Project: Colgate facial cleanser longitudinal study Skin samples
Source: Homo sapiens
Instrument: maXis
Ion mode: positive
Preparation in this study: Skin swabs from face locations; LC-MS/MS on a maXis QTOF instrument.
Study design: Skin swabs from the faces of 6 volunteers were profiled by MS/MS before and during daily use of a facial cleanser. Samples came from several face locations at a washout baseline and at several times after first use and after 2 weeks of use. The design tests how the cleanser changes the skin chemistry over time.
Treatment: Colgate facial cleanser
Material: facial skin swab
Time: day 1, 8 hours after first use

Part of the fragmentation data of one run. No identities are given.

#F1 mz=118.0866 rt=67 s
VS (above 50% of base peak): 118.085
M (5-20%): 118.065,118.120

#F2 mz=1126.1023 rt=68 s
VS (above 50% of base peak): 205.098
S (20-50%): 188.073,922.022
M (5-20%): 118.066,206.100,337.054,923.034
W (below 5%): 160.090,189.075,207.106,227.086,339.958,341.941,565.949,679.001,924.001,945.000,1090.021

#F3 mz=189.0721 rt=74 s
VS (above 50% of base peak): 146.060
S (20-50%): 130.978,147.061,160.076,189.076
M (5-20%): 144.082,148.099,170.066

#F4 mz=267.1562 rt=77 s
VS (above 50% of base peak): 107.084,138.139,154.054,207.065,209.047,249.170
S (20-50%): 195.070,250.148
M (5-20%): 179.048

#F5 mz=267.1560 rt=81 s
VS (above 50% of base peak): 267.155
S (20-50%): 101.061,113.099,189.122,249.142
M (5-20%): 199.166,208.062,209.120,249.255,251.233

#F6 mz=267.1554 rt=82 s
VS (above 50% of base peak): 267.156
M (5-20%): 137.132,139.116,165.170,206.083,231.141,232.143,240.003,243.067,249.150,249.222,251.043
W (below 5%): 262.020

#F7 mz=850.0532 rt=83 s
VS (above 50% of base peak): 808.000
S (20-50%): 850.046
M (5-20%): 227.922,258.955,451.949,563.980,675.980,808.996
W (below 5%): 205.968,239.927,249.916,250.918,337.943,543.975,635.967,655.990,695.999,810.007

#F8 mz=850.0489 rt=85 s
VS (above 50% of base peak): 807.999
S (20-50%): 850.047
M (5-20%): 245.939,319.933,359.948,675.982,808.997
W (below 5%): 175.989,227.930,236.954,426.176,513.993,543.966,563.965,583.966,655.963,808.445,810.010

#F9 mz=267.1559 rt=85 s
VS (above 50% of base peak): 267.154
S (20-50%): 97.103,195.143,203.083,206.089,245.111,248.110
M (5-20%): 167.106,175.153,205.192,209.097,209.115,209.198,235.211,244.029,249.088

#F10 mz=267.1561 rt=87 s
VS (above 50% of base peak): 267.154
S (20-50%): 163.148,189.096,199.169
M (5-20%): 164.001,179.136,182.124,183.103,225.109,227.200,231.217,232.127,233.845,249.086,251.098

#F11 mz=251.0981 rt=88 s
VS (above 50% of base peak): 251.098
M (5-20%): 99.041

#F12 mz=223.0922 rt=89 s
VS (above 50% of base peak): 223.092
S (20-50%): 179.127
M (5-20%): 120.081,140.960,160.998,205.125,217.074

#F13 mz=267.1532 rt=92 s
VS (above 50% of base peak): 155.077,183.101,237.110,251.233
S (20-50%): 107.086,125.057,125.100,175.007,191.176,207.057,207.105,209.068,245.107,245.959,251.082
M (5-20%): 221.142

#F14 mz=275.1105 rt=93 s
VS (above 50% of base peak): 275.111
M (5-20%): 89.061,167.141,179.146,192.090,209.951,233.112,239.215,256.173,257.093
W (below 5%): 141.088,257.210

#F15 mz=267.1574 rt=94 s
VS (above 50% of base peak): 267.155
S (20-50%): 185.073,249.086
M (5-20%): 123.109,125.064,166.089,167.039,167.136,183.097,193.987,202.008,209.190,211.104,213.194,231.140,250.116,250.182,250.878

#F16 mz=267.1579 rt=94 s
VS (above 50% of base peak): 267.154
S (20-50%): 245.110,251.135
M (5-20%): 95.076,127.073,131.087,136.056,167.142,209.121,231.129,251.210,265.141

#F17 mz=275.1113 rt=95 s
VS (above 50% of base peak): 275.112
M (5-20%): 161.056,165.090,188.066,202.085,205.077,217.112,235.096,257.137,257.171
W (below 5%): 216.146,260.014

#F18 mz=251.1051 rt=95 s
VS (above 50% of base peak): 137.099,190.088,191.149,207.215,217.039,232.075,249.211
S (20-50%): 112.088,148.978,160.895,179.148,204.161,247.065
M (5-20%): 107.090,109.957

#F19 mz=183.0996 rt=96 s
VS (above 50% of base peak): 183.099
S (20-50%): 159.970
M (5-20%): 113.963,165.090,177.978
W (below 5%): 95.082,97.969,101.060,112.985,123.044,123.083,138.101,141.962,149.101,155.102,165.161,167.105

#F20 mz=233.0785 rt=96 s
VS (above 50% of base peak): 233.081
M (5-20%): 91.053,99.080,179.109,185.076,188.124,189.126

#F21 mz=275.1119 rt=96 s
VS (above 50% of base peak): 275.110
S (20-50%): 165.095
M (5-20%): 159.088,162.039,201.073,211.978,251.090,256.975,257.248

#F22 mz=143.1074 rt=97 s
VS (above 50% of base peak): 143.110
S (20-50%): 125.094
M (5-20%): 83.084,97.102,113.965,116.067,116.112,125.992

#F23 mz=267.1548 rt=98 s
VS (above 50% of base peak): 267.157
S (20-50%): 191.114,231.142,248.162
M (5-20%): 124.120,207.065,228.226,239.139,241.033,242.203,244.031,265.146

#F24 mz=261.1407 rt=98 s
VS (above 50% of base peak): 261.140
M (5-20%): 127.111,130.083,132.103,133.106,142.051,143.113,169.157,185.082,199.108,201.120,213.076,215.067,225.184,242.104,244.037,244.113,244.179

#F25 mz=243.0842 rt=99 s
VS (above 50% of base peak): 243.083
S (20-50%): 181.049,183.095,201.185
M (5-20%): 97.097,117.088,140.029,143.116,161.127,165.088,173.154,177.990,184.102,207.134,224.214

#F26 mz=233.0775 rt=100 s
VS (above 50% of base peak): 233.075
M (5-20%): 110.025,132.926,172.053,197.109,199.099,219.052

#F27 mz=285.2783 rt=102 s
VS (above 50% of base peak): 243.237,285.276
S (20-50%): 95.087,116.063,131.111,157.094,184.146,188.137,205.188,223.092,241.218,241.872,259.770,261.240,266.124,269.212
M (5-20%): 181.155,227.177

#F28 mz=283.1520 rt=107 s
VS (above 50% of base peak): 283.151
S (20-50%): 95.085,203.063,245.229,251.241,257.248,258.944,265.149,265.254
M (5-20%): 151.146,159.101,187.114,236.130,237.223,239.128,243.223,267.119,280.016

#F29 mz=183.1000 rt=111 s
VS (above 50% of base peak): 183.099
S (20-50%): 123.082,159.971,165.094
M (5-20%): 97.969,113.963,123.042,123.116,138.057,139.993,141.954,155.066,156.074,160.970,178.989
W (below 5%): 96.976,125.059,167.028

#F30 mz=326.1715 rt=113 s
VS (above 50% of base peak): 326.167
M (5-20%): 100.114,103.078,127.073,152.090,156.076,168.089,168.115,173.097,188.105,195.094,205.154,221.134,280.088,281.209,282.173,285.279,304.186

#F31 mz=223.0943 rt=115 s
VS (above 50% of base peak): 223.092
M (5-20%): 161.061,179.112,180.036,201.030,205.091

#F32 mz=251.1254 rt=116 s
VS (above 50% of base peak): 251.122
M (5-20%): 125.136,139.039,149.094,174.128,178.086,191.181,233.093,235.165
W (below 5%): 223.100,242.001

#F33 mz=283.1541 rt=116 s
VS (above 50% of base peak): 283.151
S (20-50%): 124.120,239.155,241.009,243.244
M (5-20%): 81.071,99.037,125.131,133.093,177.114,199.098,207.206,223.010,223.090,229.112,248.092,265.146,266.260

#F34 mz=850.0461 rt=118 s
VS (above 50% of base peak): 808.011,850.051
M (5-20%): 227.923,299.925,358.949,431.953,543.972,563.962,583.974,675.972,677.973,808.995
W (below 5%): 247.940,309.970,359.943,406.168,501.173,563.994

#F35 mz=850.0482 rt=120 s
VS (above 50% of base peak): 808.001
S (20-50%): 850.047
M (5-20%): 212.923,451.967,675.973,676.999,695.996,808.999
W (below 5%): 174.959,236.962,293.096,319.932,351.103,388.987,413.934,439.999,563.969,564.977

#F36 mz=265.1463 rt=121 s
VS (above 50% of base peak): 118.076,120.079,121.091,123.042,158.076,173.060,195.103,243.036
S (20-50%): 146.081,148.084,181.123,183.062,206.079,216.983,243.063,249.123

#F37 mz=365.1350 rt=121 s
VS (above 50% of base peak): 363.161,365.131
S (20-50%): 167.072
M (5-20%): 91.058,119.081,171.102,185.085,249.158,288.135,297.011,299.089,299.147,311.153,319.145,319.204,347.140,348.145,348.234

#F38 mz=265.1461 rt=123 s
VS (above 50% of base peak): 265.143
S (20-50%): 120.081,173.135,247.129
M (5-20%): 87.045,98.062,123.082,124.084,158.067,159.079,166.082,173.097,201.970,207.094,220.127,235.123,248.128,249.145

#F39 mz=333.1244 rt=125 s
VS (above 50% of base peak): 149.058,167.072
S (20-50%): 102.053,105.036,137.054,168.070,188.078,195.110,217.083,226.148,231.162,273.071
M (5-20%): 138.061,171.082,175.067,199.100,288.109,303.093

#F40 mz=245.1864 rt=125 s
VS (above 50% of base peak): 132.030,200.124
S (20-50%): 86.097,87.102,121.099,123.086,143.111,153.081,153.094,155.069,161.077,165.092,185.104,197.123,202.146,209.110
M (5-20%): 176.084,202.086

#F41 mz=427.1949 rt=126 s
VS (above 50% of base peak): 265.147
M (5-20%): 105.066,159.073,170.090,183.116,185.098,203.112,211.114,217.043,229.123,237.100,250.155,255.059,266.146,278.094,287.146,291.118,332.057

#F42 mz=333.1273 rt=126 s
VS (above 50% of base peak): 149.059,167.069
S (20-50%): 105.029,113.061,120.083,124.989,129.062,137.062,170.061,178.079,188.072,202.074,209.089,211.080,244.235,275.130,316.207,331.207

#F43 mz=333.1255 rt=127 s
VS (above 50% of base peak): 167.071
S (20-50%): 137.059,149.058
M (5-20%): 105.034,109.062,150.069,165.055,168.067,183.088,185.079,188.072,205.093,225.085,264.159,283.105,301.190,303.122,331.247

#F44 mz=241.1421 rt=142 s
VS (above 50% of base peak): 241.143
M (5-20%): 85.064,99.044,112.084,143.104,197.131,200.203,223.130,239.126
W (below 5%): 145.089,161.096,167.108,180.058,205.124,223.194,236.012

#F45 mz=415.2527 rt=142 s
VS (above 50% of base peak): 133.087,415.255
S (20-50%): 413.261
M (5-20%): 86.098,166.094,175.106,183.079,189.091,217.112,219.069,219.093,239.085,240.105,244.122,263.144,283.144,381.127,400.219

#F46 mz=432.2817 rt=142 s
VS (above 50% of base peak): 415.252,432.278
S (20-50%): 177.116,303.086,414.170
M (5-20%): 123.084,163.034,182.112,193.078,237.023,251.126,284.120,285.110,317.110,337.040,387.174,416.255,417.257

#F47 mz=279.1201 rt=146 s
VS (above 50% of base peak): 279.123
M (5-20%): 102.094,116.040,124.087,127.107,133.052,139.048,159.096,166.125,167.095,186.106,189.058,195.106,235.138,243.123,243.147,261.189,266.064

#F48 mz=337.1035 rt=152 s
VS (above 50% of base peak): 337.105
M (5-20%): 135.083,165.095,171.111,212.112
W (below 5%): 97.104,130.053,133.089,203.105,242.150,260.119,279.089,281.077,294.142,295.107,313.214,335.132,335.147

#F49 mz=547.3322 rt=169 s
VS (above 50% of base peak): 547.337
S (20-50%): 133.087,177.113,545.198
M (5-20%): 89.060,127.042,221.148,246.157,263.131,265.106,265.150,266.060,305.139,309.157,327.199,364.171,397.235,503.307

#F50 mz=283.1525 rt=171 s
VS (above 50% of base peak): 283.150
S (20-50%): 265.140
M (5-20%): 89.063,123.043,123.112,139.109,143.107,150.059,153.131,193.065,221.138,237.228,243.233,247.135,264.153,267.095,267.172,281.149

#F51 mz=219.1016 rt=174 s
VS (above 50% of base peak): 219.103
S (20-50%): 141.070,190.095
M (5-20%): 95.046,113.960,141.090,157.062,159.074,169.068,171.083,172.065,174.071,177.088,186.064,189.087,201.089,201.165

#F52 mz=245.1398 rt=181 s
VS (above 50% of base peak): 227.125
S (20-50%): 97.099,107.083,125.094,189.114
M (5-20%): 101.057,109.058,126.098,127.051,127.109,151.086,159.081,159.123,197.129,208.101,211.135,226.160,229.108

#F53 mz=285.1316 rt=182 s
VS (above 50% of base peak): 97.102,103.075,109.097,115.083,163.073,189.074,203.132,226.123,247.226,265.170,266.156,269.132,283.153
S (20-50%): 114.091,225.093,251.138,267.149,275.243

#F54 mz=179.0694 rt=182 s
VS (above 50% of base peak): 99.079,133.068,161.071

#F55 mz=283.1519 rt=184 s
VS (above 50% of base peak): 97.067,99.043,123.087,125.062,133.085,137.094,167.157,171.098,183.105,191.198,211.084,265.148,265.263
S (20-50%): 135.072,199.075,204.120,219.188,225.219

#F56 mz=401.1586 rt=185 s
VS (above 50% of base peak): 167.064,168.067,211.097,217.088,247.096,330.107,383.139,401.155
S (20-50%): 205.079,229.084,269.077,281.090,291.097,331.100,336.082,339.122,368.114,399.196

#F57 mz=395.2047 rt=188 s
VS (above 50% of base peak): 395.207
M (5-20%): 89.061,102.059,106.050,123.055,159.121,175.098,177.089,234.089,239.111,283.183,293.216,319.140,335.154,357.186,376.155,378.161,393.229

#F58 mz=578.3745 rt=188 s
VS (above 50% of base peak): 578.376
S (20-50%): 147.102,183.058,245.044,253.140,265.156,307.157,311.161,407.081,425.087,503.190,561.350,575.344
M (5-20%): 167.062,179.119,246.045,256.982,325.165

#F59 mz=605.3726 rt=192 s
VS (above 50% of base peak): 605.371
S (20-50%): 89.061,103.075,133.084,177.113,191.127,279.137,297.146,315.156,397.127,603.202
M (5-20%): 175.095,190.048,203.123,237.158,327.192,381.185,411.185

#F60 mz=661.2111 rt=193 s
VS (above 50% of base peak): 181.050
S (20-50%): 177.052,199.059,319.111
M (5-20%): 83.048,111.078,163.075,164.078,182.052,201.119,207.103,208.137,295.134,301.111,312.150,313.092,343.108,351.186

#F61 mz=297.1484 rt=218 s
VS (above 50% of base peak): 119.052,211.080,257.246,279.150
S (20-50%): 119.089,137.057,156.108,171.099,189.168,205.069,251.151,257.988,261.178,279.201,280.156,281.149,295.147,295.197

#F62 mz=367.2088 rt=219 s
VS (above 50% of base peak): 365.192,367.203
S (20-50%): 165.078,183.100,349.196,365.135
M (5-20%): 99.046,119.087,123.043,162.093,175.086,183.071,249.104,251.143,307.155,309.164,313.167,335.178

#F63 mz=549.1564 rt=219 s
VS (above 50% of base peak): 175.145,233.076,267.152,290.148,511.288,547.268
S (20-50%): 93.072,165.097,214.130,221.106,225.090,248.166,258.085,263.163,277.113,357.146,483.124,546.238

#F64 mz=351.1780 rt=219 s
VS (above 50% of base peak): 349.202
S (20-50%): 211.131
M (5-20%): 107.090,125.090,126.058,137.059,155.107,157.105,159.114,171.116,173.127,174.099,183.109,199.116,199.157,215.135,235.066,263.145

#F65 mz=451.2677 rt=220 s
VS (above 50% of base peak): 451.266
S (20-50%): 449.250
M (5-20%): 133.090,175.104,227.130,239.148,251.127,255.142,290.174,295.157,347.186,388.249,433.252,435.208,435.266,449.197
W (below 5%): 207.152,390.128

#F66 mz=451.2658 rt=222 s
VS (above 50% of base peak): 451.261
S (20-50%): 449.257
M (5-20%): 89.059,251.128,309.171
W (below 5%): 109.065,128.080,160.086,167.141,208.098,221.142,243.110,249.146,259.096,295.164,366.216,432.250,433.263

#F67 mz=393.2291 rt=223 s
VS (above 50% of base peak): 393.233
S (20-50%): 377.232,391.219
M (5-20%): 149.027,158.980,162.131,167.146,170.124,183.097,201.121,213.139,225.127,247.128,257.154,263.152,375.221,376.227,376.285

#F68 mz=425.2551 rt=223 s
VS (above 50% of base peak): 93.073,96.044,125.057,153.093,166.093,167.114,173.135,195.141,201.130,265.141,285.177,337.204,389.233,423.229
S (20-50%): 175.137,195.102,201.046,215.182

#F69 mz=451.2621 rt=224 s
VS (above 50% of base peak): 451.263
S (20-50%): 449.251
M (5-20%): 123.045,215.131,221.114,245.137,253.143,277.144,335.185,413.213,431.223,433.239,449.211
W (below 5%): 123.076,175.984,249.127,294.193,415.224

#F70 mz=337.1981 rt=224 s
VS (above 50% of base peak): 337.199
M (5-20%): 125.099,173.113,181.117,201.110,209.118,234.089,283.171,301.223,319.298,335.153,335.212
W (below 5%): 122.078,122.105,202.085,239.162,277.093,307.117

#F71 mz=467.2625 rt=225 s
VS (above 50% of base peak): 465.237
S (20-50%): 259.118,447.249,449.237
M (5-20%): 101.054,103.083,133.083,177.108,207.145,216.128,225.071,249.147,276.221,289.121,339.129,409.221,413.206,449.280

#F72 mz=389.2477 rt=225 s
VS (above 50% of base peak): 389.244
M (5-20%): 135.074,137.088,148.112,167.064,181.092,183.096,186.150,223.094,244.158,249.145,278.092,283.160,331.115,334.245,351.117,370.180,387.113

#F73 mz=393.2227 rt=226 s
VS (above 50% of base peak): 393.218
S (20-50%): 391.201
M (5-20%): 123.043,133.084,165.128,167.067,167.108,173.078,183.061,183.100,221.144,249.145,275.212,311.128,335.181,375.253,391.163,391.247

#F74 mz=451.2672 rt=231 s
VS (above 50% of base peak): 451.266
S (20-50%): 449.205,449.258
M (5-20%): 98.068,119.046,139.076,153.054,160.083,165.090,193.089,193.119,207.142,267.083,271.089,293.172,335.182,340.197,391.178
